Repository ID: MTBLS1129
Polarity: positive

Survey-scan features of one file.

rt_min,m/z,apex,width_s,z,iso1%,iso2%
4.03,692.423,1.8e5,2,-,-,-
4.03,577.958,1.8e5,2,-,-,-
4.03,700.687,1.6e5,2,-,-,-
4.03,554.141,1.6e5,2,-,-,-
4.04,716.202,5.8e5,2,-,-,-
4.04,577.557,5.5e5,2,-,-,-
4.04,717.438,5.1e5,2,1,34,-
4.04,577.358,4.9e5,2,-,-,-
4.04,576.571,4.4e5,2,-,-,-
4.04,717.186,3.8e5,2,2,98,-
4.04,578.554,3.7e5,2,-,-,-
4.04,577.761,3.6e5,1,-,-,-
4.04,715.950,3.6e5,2,2,128,-
4.04,574.156,3.1e5,1,-,-,-
4.04,578.353,3.0e5,2,-,-,-
4.04,576.769,2.9e5,2,-,-,-
4.04,573.166,2.7e5,2,-,-,-
4.04,576.365,2.5e5,2,-,-,-
4.04,566.348,2.5e5,2,-,-,-
4.04,716.703,2.4e5,2,-,-,-
4.04,711.944,2.3e5,2,-,-,-
4.04,573.951,2.1e5,2,-,-,-
4.04,573.363,1.8e5,2,-,-,-
4.04,574.353,1.8e5,2,-,-,-
4.04,562.945,1.6e5,2,-,-,-
4.04,703.431,1.4e5,2,-,-,-
4.04,572.961,1.4e5,1,-,-,-
4.04,711.693,1.4e5,2,2,104,-
4.04,717.940,1.4e5,2,2,128,-
4.04,566.553,1.4e5,2,-,-,-
4.04,586.365,5.4e5,2,-,-,-
4.04,727.209,5.2e5,2,-,-,-
4.04,586.162,4.7e5,2,-,-,-
4.04,585.375,4.1e5,2,-,-,-
4.04,586.563,3.9e5,2,-,-,-
4.04,726.958,3.1e5,2,2,132,-
4.04,582.957,3.0e5,2,-,-,-
4.04,578.758,2.6e5,2,-,-,-
4.04,718.686,2.6e5,2,-,-,-
4.04,581.969,2.5e5,2,-,-,-
4.04,582.759,2.3e5,1,-,-,-
4.04,585.172,2.2e5,2,-,-,-
4.04,727.711,2.2e5,2,-,-,-
4.04,575.157,2.1e5,1,-,-,-
4.04,963.596,1.9e5,2,-,-,-
4.04,583.158,1.9e5,2,-,-,-
4.04,714.433,1.7e5,6,-,-,-
4.04,728.948,1.6e5,2,2,114,-
4.04,963.931,1.5e5,2,-,-,-
4.04,571.748,1.4e5,2,-,-,-
4.04,586.764,1.4e5,2,-,-,-
4.04,724.439,1.3e5,3,-,-,-
4.05,728.445,4.2e5,2,1,42,-
4.05,594.180,3.7e5,2,-,-,-
4.05,595.369,3.4e5,2,-,-,-
4.05,728.195,3.1e5,2,2,108,-
4.05,594.381,2.9e5,2,-,-,-
4.05,587.562,2.5e5,2,-,-,-
4.05,722.949,2.5e5,2,2,84,-
4.05,729.694,2.2e5,2,-,-,-
4.05,595.569,1.4e5,1,-,-,-
4.05,595.168,5.1e5,2,-,-,-
4.05,738.217,4.8e5,2,-,-,-
4.05,594.968,4.6e5,2,-,-,-
4.05,739.455,4.3e5,2,-,-,-
4.05,739.199,2.9e5,2,2,101,-
4.05,737.964,2.8e5,2,2,143,-
4.05,591.763,2.7e5,2,-,-,-
4.05,593.978,2.5e5,2,-,-,-
4.05,590.774,2.3e5,2,-,-,-
4.05,583.959,2.2e5,2,-,-,-
4.05,591.560,2.1e5,2,-,-,-
4.05,738.719,1.8e5,2,-,-,-
4.05,733.958,1.8e5,2,-,-,-
4.05,591.963,1.8e5,2,-,-,-
4.05,588.355,1.5e5,2,-,-,-
4.05,977.938,1.3e5,2,3,142,-
4.05,590.569,1.3e5,2,-,-,-
4.06,603.976,5.1e5,2,-,-,-
4.06,749.224,4.8e5,2,-,-,-
4.06,750.458,4.5e5,2,1,36,-
4.06,603.774,3.9e5,2,-,-,-
4.06,596.168,3.6e5,2,-,-,-
4.06,750.209,3.6e5,2,2,79,-
4.06,604.177,3.3e5,2,-,-,-
4.06,602.983,3.2e5,2,-,-,-
4.06,600.572,3.0e5,2,-,-,-
4.06,595.967,3.0e5,2,-,-,-
4.06,748.972,2.8e5,2,2,127,-
4.06,740.698,2.6e5,2,-,-,-
4.06,599.579,2.6e5,2,-,-,-
4.06,592.764,2.5e5,2,-,-,-
4.06,604.369,2.3e5,2,-,-,-
4.06,603.187,2.3e5,2,-,-,-
4.06,600.368,2.3e5,2,-,-,-
4.06,749.728,2.1e5,1,-,-,-
4.06,597.163,2.0e5,1,-,-,-
4.06,602.782,1.9e5,2,-,-,-
4.06,599.780,1.9e5,2,-,-,-
4.06,600.771,1.8e5,2,-,-,-
